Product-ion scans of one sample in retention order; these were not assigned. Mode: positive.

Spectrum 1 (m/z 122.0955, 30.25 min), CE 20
122.096 1000

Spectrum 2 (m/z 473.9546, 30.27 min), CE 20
464.955 1000
473.958 892

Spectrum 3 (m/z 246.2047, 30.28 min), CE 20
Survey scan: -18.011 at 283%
246.207 1000

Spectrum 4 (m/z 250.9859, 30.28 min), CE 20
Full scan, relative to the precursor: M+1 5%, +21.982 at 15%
196.967 908
223.976 1000
241.988 855
250.987 395

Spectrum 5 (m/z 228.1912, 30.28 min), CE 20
67.054 436
81.070 395
83.085 268
95.086 1000
109.102 289

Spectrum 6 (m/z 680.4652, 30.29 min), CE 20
607.394 177
663.457 1000
664.457 583
665.454 184

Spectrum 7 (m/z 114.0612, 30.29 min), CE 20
70.065 1000

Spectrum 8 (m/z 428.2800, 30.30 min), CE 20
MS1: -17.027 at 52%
119.086 862
135.081 537
155.010 390
313.275 1000
393.241 738

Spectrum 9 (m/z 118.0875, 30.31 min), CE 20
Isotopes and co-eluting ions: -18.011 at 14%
72.081 1000

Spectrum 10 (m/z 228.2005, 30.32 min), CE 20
67.054 299
81.070 394
83.086 372
95.085 1000
97.101 242
109.100 509

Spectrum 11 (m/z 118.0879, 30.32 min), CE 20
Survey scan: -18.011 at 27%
72.081 1000

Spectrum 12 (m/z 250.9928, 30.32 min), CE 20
196.964 714
223.976 722
241.987 1000

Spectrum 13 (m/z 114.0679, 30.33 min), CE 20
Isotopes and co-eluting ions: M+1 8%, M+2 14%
114.066 1000

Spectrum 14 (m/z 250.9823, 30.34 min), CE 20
196.964 583
223.975 1000
241.987 821

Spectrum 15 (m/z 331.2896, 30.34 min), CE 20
91.054 1000
149.023 419

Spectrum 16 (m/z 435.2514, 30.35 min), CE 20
119.085 1000

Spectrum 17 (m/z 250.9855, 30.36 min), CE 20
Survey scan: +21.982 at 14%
196.965 738
223.976 1000
241.986 822
250.985 359

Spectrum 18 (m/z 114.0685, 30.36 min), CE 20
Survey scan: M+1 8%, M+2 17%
70.065 1000
114.067 927

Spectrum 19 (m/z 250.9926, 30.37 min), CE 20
196.965 620
223.976 1000
241.988 663

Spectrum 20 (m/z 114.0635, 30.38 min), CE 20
70.065 1000
114.067 907

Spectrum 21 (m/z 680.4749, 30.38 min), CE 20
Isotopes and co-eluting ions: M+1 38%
607.394 233
663.453 1000
664.459 487
665.459 135

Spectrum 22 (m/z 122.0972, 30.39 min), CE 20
122.096 1000

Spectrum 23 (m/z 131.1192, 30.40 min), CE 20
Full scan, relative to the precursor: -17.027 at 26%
86.096 1000

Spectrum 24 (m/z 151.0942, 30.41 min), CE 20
150.090 1000

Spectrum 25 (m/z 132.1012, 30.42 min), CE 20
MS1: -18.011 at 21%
86.096 1000

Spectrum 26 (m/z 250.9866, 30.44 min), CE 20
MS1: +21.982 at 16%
196.965 541
223.975 1000
241.987 799
250.987 546

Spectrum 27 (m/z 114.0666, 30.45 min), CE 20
70.065 1000
114.066 991

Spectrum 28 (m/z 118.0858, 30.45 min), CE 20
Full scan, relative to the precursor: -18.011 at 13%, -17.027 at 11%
70.065 350
72.081 1000

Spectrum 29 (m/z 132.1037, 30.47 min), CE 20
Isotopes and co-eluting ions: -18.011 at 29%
73.064 640
86.096 1000

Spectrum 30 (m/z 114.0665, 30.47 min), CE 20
70.065 1000
114.067 805

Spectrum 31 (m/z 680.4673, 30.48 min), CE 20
607.391 224
663.453 1000
664.458 497

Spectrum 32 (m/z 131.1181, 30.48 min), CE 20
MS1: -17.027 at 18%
86.096 1000

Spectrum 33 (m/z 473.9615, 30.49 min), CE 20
464.952 727
473.955 1000

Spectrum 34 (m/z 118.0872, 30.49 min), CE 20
72.081 1000

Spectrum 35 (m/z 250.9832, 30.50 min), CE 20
196.965 432
223.976 1000
241.985 684
250.987 326

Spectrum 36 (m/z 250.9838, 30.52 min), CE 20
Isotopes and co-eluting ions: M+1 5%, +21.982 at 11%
196.965 862
223.974 986
241.987 1000

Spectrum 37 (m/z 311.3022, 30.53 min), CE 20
91.054 1000

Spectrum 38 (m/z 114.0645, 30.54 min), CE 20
70.065 845
114.068 1000

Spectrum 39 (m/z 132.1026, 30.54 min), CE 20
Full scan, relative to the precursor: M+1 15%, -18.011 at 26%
86.096 1000

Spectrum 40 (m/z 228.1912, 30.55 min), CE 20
67.055 502
69.070 274
81.070 370
95.085 1000
109.103 545
175.149 263

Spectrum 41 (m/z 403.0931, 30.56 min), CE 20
403.099 1000

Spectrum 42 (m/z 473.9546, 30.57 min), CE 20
464.959 761
473.957 1000

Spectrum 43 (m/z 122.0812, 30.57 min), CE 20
122.095 1000

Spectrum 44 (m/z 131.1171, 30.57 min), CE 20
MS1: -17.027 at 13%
86.096 1000
89.071 429

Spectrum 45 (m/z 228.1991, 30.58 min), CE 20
67.054 679
69.070 502
81.070 822
83.086 410
93.069 441
95.085 1000
109.102 695
175.148 428

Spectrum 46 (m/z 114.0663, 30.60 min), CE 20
70.065 1000
114.067 731

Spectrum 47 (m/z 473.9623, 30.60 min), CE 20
473.958 1000

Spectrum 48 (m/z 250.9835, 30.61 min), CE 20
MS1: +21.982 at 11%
196.965 650
223.976 1000
241.987 914
250.986 480

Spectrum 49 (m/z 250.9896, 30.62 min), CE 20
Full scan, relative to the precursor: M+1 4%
196.965 684
223.976 1000
241.988 869
250.988 412

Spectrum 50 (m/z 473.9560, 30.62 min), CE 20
464.958 892
473.955 1000

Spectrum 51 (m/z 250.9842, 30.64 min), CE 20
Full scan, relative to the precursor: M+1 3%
196.965 713
223.976 707
241.987 1000
250.986 672

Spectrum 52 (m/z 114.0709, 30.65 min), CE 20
70.065 1000

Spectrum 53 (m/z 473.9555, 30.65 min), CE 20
464.955 830
473.956 1000

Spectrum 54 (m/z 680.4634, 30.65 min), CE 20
607.394 161
608.394 158
663.454 1000
664.459 539
665.467 139

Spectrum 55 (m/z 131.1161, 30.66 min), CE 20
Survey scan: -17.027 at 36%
86.096 1000

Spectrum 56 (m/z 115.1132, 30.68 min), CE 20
70.065 621
72.081 1000

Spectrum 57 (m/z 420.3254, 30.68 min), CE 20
171.138 1000

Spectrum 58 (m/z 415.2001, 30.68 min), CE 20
119.085 1000

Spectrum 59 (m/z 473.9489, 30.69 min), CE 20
473.958 1000

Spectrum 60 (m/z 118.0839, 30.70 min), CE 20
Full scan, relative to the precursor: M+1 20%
72.081 1000

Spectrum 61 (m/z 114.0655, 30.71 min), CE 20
70.065 810
114.066 1000

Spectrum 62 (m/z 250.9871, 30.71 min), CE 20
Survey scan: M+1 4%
196.964 514
223.976 1000
241.986 734
250.987 328

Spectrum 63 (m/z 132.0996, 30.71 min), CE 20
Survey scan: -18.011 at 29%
86.096 1000

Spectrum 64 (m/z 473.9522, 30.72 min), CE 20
473.955 1000

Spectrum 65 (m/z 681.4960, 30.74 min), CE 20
607.391 182
663.452 1000
664.457 535
665.454 120

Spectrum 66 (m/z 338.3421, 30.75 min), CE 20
90.055 1000
338.340 880

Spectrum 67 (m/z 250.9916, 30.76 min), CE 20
196.965 474
223.975 1000
241.986 792

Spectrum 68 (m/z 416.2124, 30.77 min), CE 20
119.086 1000

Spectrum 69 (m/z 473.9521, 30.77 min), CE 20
464.957 825
473.959 1000

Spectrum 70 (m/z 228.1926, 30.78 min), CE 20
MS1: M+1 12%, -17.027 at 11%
67.055 335
81.069 336
83.085 372
95.085 1000
97.102 408
109.102 482

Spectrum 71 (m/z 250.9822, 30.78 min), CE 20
196.965 610
223.977 1000
241.986 780

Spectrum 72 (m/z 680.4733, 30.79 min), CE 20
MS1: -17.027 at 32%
607.391 264
663.458 1000
664.459 559

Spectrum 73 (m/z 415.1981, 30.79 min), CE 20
119.085 1000

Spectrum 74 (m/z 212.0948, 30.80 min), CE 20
212.092 1000

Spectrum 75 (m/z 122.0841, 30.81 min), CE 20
122.096 1000

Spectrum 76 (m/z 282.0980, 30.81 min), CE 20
282.098 1000

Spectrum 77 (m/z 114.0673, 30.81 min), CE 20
70.066 947
114.066 1000

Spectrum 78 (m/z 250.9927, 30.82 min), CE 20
196.966 467
223.976 1000
241.987 614

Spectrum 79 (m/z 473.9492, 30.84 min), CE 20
464.957 1000

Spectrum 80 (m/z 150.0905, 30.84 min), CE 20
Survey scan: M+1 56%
108.081 597
150.092 1000

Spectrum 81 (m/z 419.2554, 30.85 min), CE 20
171.138 1000

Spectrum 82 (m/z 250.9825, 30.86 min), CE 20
196.965 703
223.976 1000
241.987 806
250.986 465

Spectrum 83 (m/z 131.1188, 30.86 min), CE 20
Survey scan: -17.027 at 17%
86.096 1000

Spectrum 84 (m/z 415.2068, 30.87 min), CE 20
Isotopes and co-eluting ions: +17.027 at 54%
119.086 1000

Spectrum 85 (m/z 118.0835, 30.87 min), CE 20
72.081 1000

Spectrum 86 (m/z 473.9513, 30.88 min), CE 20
464.957 667
473.957 1000

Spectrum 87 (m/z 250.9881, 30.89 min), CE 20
196.964 639
223.976 757
241.987 1000
250.987 485

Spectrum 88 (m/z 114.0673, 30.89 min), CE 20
70.065 639
114.066 1000

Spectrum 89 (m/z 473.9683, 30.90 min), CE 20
464.960 1000

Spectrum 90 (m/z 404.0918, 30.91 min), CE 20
403.094 1000

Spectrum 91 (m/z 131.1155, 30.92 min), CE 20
86.097 1000

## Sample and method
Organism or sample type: Homo sapiens
Acquired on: Bruker Impact II QqTOF
Material: serum
Clinical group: decompensated NAFLD-related cirrhosis
Method: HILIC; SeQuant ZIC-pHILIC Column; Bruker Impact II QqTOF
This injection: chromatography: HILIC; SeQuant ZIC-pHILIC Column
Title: Cirrhosis-related metabolomics study
